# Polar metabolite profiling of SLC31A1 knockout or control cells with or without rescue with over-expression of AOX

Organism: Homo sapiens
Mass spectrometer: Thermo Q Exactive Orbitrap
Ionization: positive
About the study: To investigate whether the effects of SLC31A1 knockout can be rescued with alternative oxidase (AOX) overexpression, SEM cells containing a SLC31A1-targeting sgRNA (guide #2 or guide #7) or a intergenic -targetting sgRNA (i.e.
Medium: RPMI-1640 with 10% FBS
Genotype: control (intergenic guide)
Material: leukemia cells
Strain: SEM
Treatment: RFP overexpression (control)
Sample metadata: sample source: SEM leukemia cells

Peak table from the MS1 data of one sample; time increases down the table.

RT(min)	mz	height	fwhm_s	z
11.63	343.065	6.3e4	18	-
11.63	190.119	2.8e4	32	-
11.63	616.158	2.7e4	9	-
11.65	247.092	3.5e5	6	-
11.65	203.103	3.3e5	6	-
11.65	171.077	1.6e5	6	-
11.65	274.103	1.2e5	20	-
11.65	617.818	7.5e4	38	-
11.65	214.071	6.7e4	26	-
11.65	259.092	6.7e4	15	-
11.65	332.060	2.9e4	17	-
11.65	207.124	2.8e4	213	-
11.68	618.069	8.9e4	43	-
11.68	123.079	5.6e4	47	-
11.68	717.129	2.6e4	6	-
11.68	988.310	2.6e4	9	-
11.70	411.112	2.5e5	21	-
11.70	263.087	2.4e5	17	1
11.70	312.092	2.4e5	17	-
11.70	506.959	1.5e5	21	-
11.70	486.108	1.4e5	15	1
11.70	249.072	1.2e5	15	-
11.70	340.122	1.1e5	14	-
11.70	183.029	1.0e5	17	-
11.70	277.055	9.0e4	18	-
11.70	337.076	6.7e4	87	-
11.70	302.050	5.2e4	38	-
11.70	532.131	5.2e4	24	-
11.70	142.939	3.9e4	15	-
11.70	830.421	3.5e4	28	-
11.70	160.133	3.5e4	112	-
11.70	491.063	3.5e4	23	-
11.70	157.170	3.4e4	109	-
11.70	333.021	2.9e4	17	-
11.73	384.076	2.9e5	17	1
11.73	547.973	1.6e5	17	1
11.73	245.077	9.5e4	17	-
11.73	215.081	5.5e4	9	-
11.73	97.027	4.0e4	24	-
11.73	185.105	3.8e4	86	-
11.73	189.179	3.3e4	61	-
11.73	716.978	3.0e4	11	-
11.73	200.165	2.6e4	151	-
11.75	203.103	4.0e5	6	-
11.75	247.092	3.6e5	6	-
11.75	111.092	1.3e5	348	-
11.75	320.108	1.1e5	17	-
11.75	229.082	8.6e4	17	-
11.75	170.058	7.7e4	17	-
11.75	143.082	6.4e4	35	-
11.75	97.029	6.4e4	20	-
11.75	523.972	5.3e4	15	-
11.75	133.069	4.0e4	55	-
11.75	153.066	3.9e4	44	-
11.75	370.077	3.7e4	28	-
11.75	246.108	3.4e4	14	-
11.75	206.067	3.2e4	125	-
11.75	196.060	2.8e4	15	-
11.78	152.056	2.8e5	20	-
11.78	506.943	6.8e4	17	-
11.78	427.107	6.2e4	58	-
11.78	481.987	3.3e4	15	-
11.78	280.066	3.2e4	14	-
11.78	927.996	3.1e4	9	-
11.78	887.050	2.9e4	9	-
11.78	487.995	2.6e4	15	-
11.80	466.012	3.1e5	18	1
11.80	389.032	8.7e4	29	-
11.80	522.009	5.1e4	18	-
11.80	397.097	3.1e4	44	-
11.80	401.102	3.0e4	9	-
11.80	136.076	2.6e4	367	-
11.83	356.081	2.3e5	41	-
11.83	250.988	6.7e4	379	-
11.83	299.039	5.9e4	17	-
11.86	307.077	4.0e5	14	1
11.86	706.363	6.7e4	11	-
11.86	352.086	6.6e4	28	-
11.86	310.008	6.1e4	12	-
11.86	827.751	4.6e4	44	-
11.86	152.092	3.5e4	21	-
11.86	315.067	3.4e4	12	-
11.86	190.082	3.2e4	57	-
11.86	421.097	3.0e4	9	-
11.86	460.203	2.9e4	12	-
11.88	363.066	3.2e5	12	1
11.88	317.048	2.1e5	34	1
11.88	370.096	1.0e5	15	-
11.88	455.102	1.0e5	66	-
11.88	516.120	6.6e4	95	-
11.88	507.054	6.2e4	18	-
11.88	828.754	4.8e4	32	-
11.88	236.998	4.2e4	23	-
11.88	830.587	4.0e4	17	-
11.88	176.995	3.3e4	8	-
11.88	75.100	3.3e4	129	-
11.88	256.030	3.3e4	17	-
11.88	243.026	3.2e4	9	-
11.91	188.176	3.0e5	69	-
11.91	828.253	1.7e5	26	-
11.91	297.056	9.9e4	15	-
11.91	828.587	7.2e4	28	-
11.91	515.101	3.5e4	74	-
11.91	830.504	3.4e4	14	-
11.93	362.082	1.2e5	14	-
11.93	215.016	6.9e4	12	-
11.93	398.091	3.2e4	41	-
11.93	443.080	2.8e4	11	-
11.96	710.216	2.0e5	37	-
11.96	357.042	1.5e5	25	-
11.96	828.420	1.1e5	41	-
11.96	993.903	9.1e4	31	-
11.96	993.702	8.9e4	40	-
11.96	993.301	7.8e4	44	-
11.96	585.128	7.2e4	20	-
11.96	474.097	7.0e4	12	-
11.96	194.085	5.0e4	143	-
11.96	602.155	4.9e4	74	-
11.96	710.646	4.8e4	23	-
11.96	994.103	4.7e4	41	-
11.96	567.116	4.6e4	38	-
11.96	269.029	4.6e4	32	-
11.96	993.100	4.4e4	29	-
11.96	521.074	3.0e4	91	-
11.98	828.086	1.6e5	28	-
11.98	710.359	1.2e5	41	-
11.98	529.081	6.0e4	35	-
11.98	618.146	4.8e4	51	-
11.98	243.965	4.3e4	26	-
11.98	607.111	3.4e4	40	-
11.98	512.123	3.3e4	26	-
11.98	636.158	3.3e4	20	-
11.98	500.125	3.2e4	88	-
11.98	429.063	3.2e4	100	-
11.98	546.131	3.0e4	35	-
12.01	398.995	9.3e4	17	-
12.01	341.002	4.8e4	20	-
12.01	266.051	4.6e4	12	-
12.01	335.060	4.1e4	43	-
12.01	292.988	4.1e4	12	-
12.01	482.114	3.6e4	95	-
12.01	415.085	2.6e4	37	-
12.03	709.930	1.9e5	43	-
12.03	606.083	9.9e4	12	-
12.03	993.502	9.1e4	46	-
12.03	621.314	6.5e4	40	-
12.03	646.143	3.6e4	34	-
12.03	461.104	3.4e4	9	-
12.03	523.129	3.0e4	37	-
12.03	379.024	2.8e4	32	-
12.06	406.097	1.4e5	20	-
12.06	493.079	6.3e4	38	-
12.06	505.959	6.1e4	21	-
12.06	505.973	5.6e4	18	-
12.06	342.042	5.0e4	20	-
12.06	493.095	3.8e4	40	-
12.06	222.112	2.8e4	376	-
12.06	383.060	2.8e4	52	-
12.06	200.103	2.6e4	68	-
12.09	710.073	2.1e5	46	-
12.09	488.124	1.4e5	83	1
12.09	320.060	1.3e5	18	-
12.09	709.643	6.6e4	37	-
12.09	337.135	6.0e4	32	-
12.09	112.051	3.0e4	35	-
12.09	712.358	2.7e4	11	-
12.11	709.786	1.8e5	38	-
12.11	382.077	8.1e4	17	-
12.11	208.045	6.1e4	23	-
12.11	286.139	3.9e4	123	-
12.11	554.132	3.6e4	100	-
12.11	546.989	3.5e4	20	-
12.11	142.123	2.6e4	291	-
12.14	463.071	1.9e5	18	1
12.14	405.043	1.1e5	17	-
12.14	399.091	1.0e5	17	-
12.14	458.114	6.0e4	109	-
12.14	445.058	4.2e4	91	-
12.14	423.076	3.9e4	55	-
12.14	508.129	3.5e4	15	-
12.16	485.053	1.5e5	15	1
12.16	306.093	1.5e5	12	-
12.16	827.919	1.2e5	26	-
12.16	468.097	5.9e4	34	-
12.16	710.502	5.8e4	40	-
12.16	328.074	5.1e4	11	-
12.16	621.439	5.0e4	48	-
12.16	994.304	4.0e4	11	-
12.16	427.025	3.2e4	8	-
12.16	409.058	3.2e4	31	-
12.16	501.028	3.1e4	14	-
12.19	377.011	2.5e4	11	-
12.21	539.118	5.2e4	20	-
12.24	423.016	6.0e4	17	-
12.24	621.565	4.6e4	39	-
12.24	489.086	3.9e4	49	-
12.24	321.044	3.6e4	37	-
12.24	429.024	3.0e4	22	-
12.26	549.109	4.2e4	79	-
12.26	623.102	3.1e4	62	-
